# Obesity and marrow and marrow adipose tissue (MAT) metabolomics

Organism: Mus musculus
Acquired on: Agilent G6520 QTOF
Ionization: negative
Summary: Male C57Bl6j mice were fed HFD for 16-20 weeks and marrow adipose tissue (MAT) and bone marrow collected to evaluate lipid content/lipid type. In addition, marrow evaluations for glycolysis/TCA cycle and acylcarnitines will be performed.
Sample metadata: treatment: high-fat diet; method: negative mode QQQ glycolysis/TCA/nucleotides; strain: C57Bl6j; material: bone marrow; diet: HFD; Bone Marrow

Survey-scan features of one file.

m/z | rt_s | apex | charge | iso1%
288.911 | 1265 | 4.1e3 | 1 | 16
310.903 | 1265 | 2.0e3 | - | -
433.297 | 1265 | 1.8e3 | - | -
487.285 | 1266 | 4.2e3 | - | -
364.890 | 1266 | 2.3e3 | 1 | 27
444.244 | 1266 | 1.2e3 | - | -
461.270 | 1267 | 3.2e3 | - | -
402.997 | 1267 | 1.9e3 | - | -
207.070 | 1267 | 1.8e3 | - | -
513.296 | 1268 | 1.1e3 | - | -
667.096 | 1269 | 3.0e3 | 1 | 40
133.015 | 1272 | 2.0e3 | - | -
141.016 | 1272 | 1.8e3 | - | -
174.043 | 1272 | 1.7e3 | - | -
151.026 | 1272 | 1.5e3 | - | -
362.052 | 1272 | 1.2e3 | - | -
92.928 | 1272 | 1.2e3 | - | -
140.012 | 1272 | 1.1e3 | - | -
124.008 | 1273 | 5.1e3 | - | -
347.043 | 1273 | 3.7e3 | 1 | 15
146.046 | 1273 | 2.1e3 | - | -
346.058 | 1273 | 1.9e3 | - | -
132.030 | 1273 | 1.8e3 | - | -
611.147 | 1273 | 1.2e3 | - | -
307.081 | 1273 | 1.2e3 | - | -
116.971 | 1273 | 1.1e3 | - | -
747.112 | 1279 | 1.5e3 | 2 | 104
173.958 | 1279 | 1.2e3 | - | -
256.237 | 1280 | 1.3e3 | - | -
268.904 | 1280 | 1.2e3 | - | -
747.363 | 1281 | 1.7e3 | 2 | 66
130.087 | 1281 | 1.3e3 | - | -
154.947 | 1282 | 3.8e3 | - | -
234.921 | 1282 | 2.1e3 | - | -
336.900 | 1282 | 1.9e3 | - | -
463.269 | 1282 | 1.7e3 | - | -
116.072 | 1282 | 1.2e3 | - | -
197.808 | 1282 | 1.1e3 | - | -
288.911 | 1283 | 4.3e3 | - | -
234.923 | 1283 | 2.7e3 | - | -
233.925 | 1284 | 2.4e3 | - | -
333.538 | 1284 | 1.9e3 | 2 | 32
284.269 | 1284 | 1.3e3 | - | -
333.045 | 1285 | 2.3e3 | - | -
689.077 | 1285 | 1.7e3 | - | -
312.905 | 1285 | 1.4e3 | - | -
268.901 | 1285 | 1.2e3 | - | -
705.050 | 1285 | 1.2e3 | - | -
668.087 | 1286 | 5.1e3 | 1 | 24
312.909 | 1286 | 1.3e3 | - | -
463.982 | 1289 | 3.3e3 | 1 | 13
287.913 | 1289 | 1.6e3 | - | -
448.005 | 1290 | 4.0e3 | 1 | 15
433.298 | 1290 | 1.6e3 | - | -
427.026 | 1291 | 4.8e3 | - | -
463.978 | 1291 | 3.2e3 | 1 | 14
483.984 | 1291 | 1.4e3 | - | -
504.001 | 1291 | 1.2e3 | - | -
364.891 | 1292 | 2.5e3 | 1 | 26
310.903 | 1293 | 2.5e3 | - | -
258.922 | 1293 | 2.0e3 | - | -
281.250 | 1294 | 2.2e3 | - | -
174.952 | 1294 | 1.8e3 | - | -
488.284 | 1294 | 1.3e3 | - | -
370.869 | 1294 | 1.3e3 | - | -
461.270 | 1295 | 3.0e3 | - | -
207.070 | 1295 | 1.5e3 | - | -
444.242 | 1296 | 1.2e3 | 1 | 39
292.893 | 1297 | 2.5e3 | - | -
210.932 | 1298 | 2.9e3 | - | -
489.280 | 1298 | 2.1e3 | - | -
366.889 | 1298 | 1.4e3 | - | -
327.018 | 1298 | 1.1e3 | - | -
279.233 | 1299 | 1.2e3 | - | -
407.282 | 1300 | 1.5e3 | - | -
124.007 | 1303 | 3.1e3 | - | -
175.039 | 1303 | 1.5e3 | - | -
347.042 | 1304 | 2.2e3 | - | -
346.057 | 1304 | 1.9e3 | - | -
146.047 | 1304 | 1.4e3 | - | -
396.868 | 1315 | 1.4e3 | - | -
484.049 | 1317 | 3.0e3 | 1 | 18
230.532 | 1317 | 2.8e3 | - | -
338.995 | 1317 | 2.5e3 | - | -
233.925 | 1317 | 2.4e3 | - | -
281.250 | 1317 | 2.3e3 | 1 | 22
749.250 | 1318 | 3.3e3 | 1 | 36
230.529 | 1318 | 2.3e3 | - | -
281.249 | 1318 | 2.1e3 | - | -
558.065 | 1318 | 1.9e3 | 1 | 25
374.122 | 1319 | 3.0e3 | 2 | 28
500.023 | 1319 | 2.0e3 | - | -
258.922 | 1319 | 1.9e3 | - | -
287.913 | 1319 | 1.7e3 | - | -
463.267 | 1320 | 1.6e3 | 1 | 37
433.297 | 1321 | 1.3e3 | 1 | 36
292.892 | 1322 | 3.1e3 | - | -
364.890 | 1322 | 2.8e3 | - | -
59.014 | 1322 | 1.9e3 | - | -
366.888 | 1322 | 1.4e3 | - | -
407.281 | 1322 | 1.4e3 | 1 | 31
154.947 | 1323 | 3.6e3 | - | -
503.277 | 1323 | 1.4e3 | - | -
283.265 | 1324 | 5.1e3 | - | -
175.043 | 1324 | 3.7e3 | - | -
487.285 | 1324 | 3.7e3 | 1 | 34
396.864 | 1324 | 1.1e3 | - | -
310.903 | 1325 | 2.4e3 | - | -
403.557 | 1325 | 1.3e3 | - | -
336.900 | 1326 | 2.1e3 | - | -
808.120 | 1326 | 1.8e3 | 1 | 40
256.237 | 1326 | 1.4e3 | - | -
461.270 | 1327 | 3.1e3 | - | -
210.932 | 1327 | 2.8e3 | - | -
247.042 | 1327 | 2.4e3 | - | -
312.906 | 1327 | 1.4e3 | - | -
288.910 | 1328 | 4.5e3 | - | -
234.922 | 1328 | 2.6e3 | - | -
325.020 | 1328 | 2.0e3 | - | -
370.869 | 1328 | 1.4e3 | - | -
191.020 | 1328 | 1.2e3 | - | -
207.070 | 1335 | 1.4e3 | - | -
173.957 | 1337 | 1.1e3 | - | -
489.572 | 1338 | 4.0e3 | - | -
382.550 | 1338 | 2.0e3 | - | -
668.041 | 1338 | 1.1e3 | - | -
466.548 | 1338 | 1.1e3 | - | -
766.108 | 1339 | 2.6e3 | 1 | 36
466.543 | 1339 | 1.7e3 | - | -
347.043 | 1343 | 1.1e3 | - | -
128.035 | 1344 | 5.1e3 | - | -
281.249 | 1344 | 1.9e3 | - | -
766.106 | 1344 | 1.9e3 | - | -
442.016 | 1344 | 1.2e3 | - | -
478.554 | 1345 | 3.9e3 | - | -
467.042 | 1345 | 1.3e3 | - | -
478.059 | 1353 | 4.6e3 | - | -
128.035 | 1353 | 4.5e3 | - | -
283.265 | 1353 | 3.4e3 | - | -
487.284 | 1360 | 3.2e3 | - | -
175.044 | 1360 | 3.2e3 | - | -
210.932 | 1360 | 2.5e3 | - | -
914.894 | 1360 | 1.4e3 | 2 | 90
59.014 | 1360 | 1.3e3 | - | -
283.265 | 1361 | 4.7e3 | - | -
292.893 | 1361 | 2.9e3 | - | -
461.269 | 1361 | 2.8e3 | 1 | 29
233.925 | 1361 | 2.3e3 | - | -
234.922 | 1362 | 2.3e3 | - | -
336.899 | 1362 | 1.9e3 | - | -
503.277 | 1362 | 1.1e3 | - | -
497.570 | 1363 | 2.6e3 | - | -
489.279 | 1363 | 2.0e3 | - | -
558.066 | 1364 | 1.5e3 | - | -
370.870 | 1364 | 1.2e3 | 1 | 33
284.269 | 1364 | 1.2e3 | - | -
407.281 | 1364 | 1.1e3 | - | -
364.890 | 1366 | 2.9e3 | - | -
258.922 | 1366 | 2.0e3 | - | -
247.042 | 1366 | 1.9e3 | - | -
366.888 | 1366 | 1.5e3 | - | -
396.866 | 1366 | 1.2e3 | 1 | 42
433.298 | 1366 | 1.2e3 | - | -
281.248 | 1367 | 2.0e3 | - | -
366.886 | 1367 | 1.5e3 | - | -
426.023 | 1367 | 1.4e3 | - | -
174.954 | 1367 | 1.4e3 | - | -
207.070 | 1367 | 1.4e3 | - | -
154.947 | 1368 | 3.5e3 | - | -
310.903 | 1369 | 2.8e3 | - | -
325.020 | 1371 | 1.8e3 | - | -
59.015 | 1390 | 2.0e3 | - | -
489.279 | 1399 | 1.6e3 | - | -
247.042 | 1399 | 1.5e3 | - | -
255.234 | 1400 | 5.1e3 | 1 | 22
208.935 | 1400 | 5.1e3 | - | -
461.270 | 1400 | 2.4e3 | - | -
487.284 | 1400 | 2.4e3 | - | -
336.899 | 1400 | 1.9e3 | - | -
281.249 | 1400 | 1.9e3 | - | -
366.887 | 1400 | 1.2e3 | - | -
364.890 | 1401 | 2.8e3 | - | -
310.902 | 1401 | 2.3e3 | - | -
234.921 | 1401 | 2.1e3 | - | -
258.922 | 1401 | 1.8e3 | - | -
325.019 | 1401 | 1.4e3 | - | -
638.920 | 1401 | 1.2e3 | 3 | 105
283.265 | 1402 | 4.1e3 | 1 | 26
175.043 | 1402 | 2.9e3 | - | -
233.925 | 1402 | 2.3e3 | - | -
958.882 | 1402 | 1.9e3 | 2 | 88
279.234 | 1402 | 1.1e3 | - | -
288.910 | 1402 | 3.9e3 | - | -
154.947 | 1402 | 3.2e3 | - | -
210.932 | 1402 | 2.6e3 | - | -
116.071 | 1402 | 1.3e3 | - | -
174.953 | 1402 | 1.1e3 | - | -
306.077 | 1403 | 2.7e3 | 1 | 25
292.893 | 1403 | 2.7e3 | - | -
287.913 | 1403 | 1.3e3 | - | -
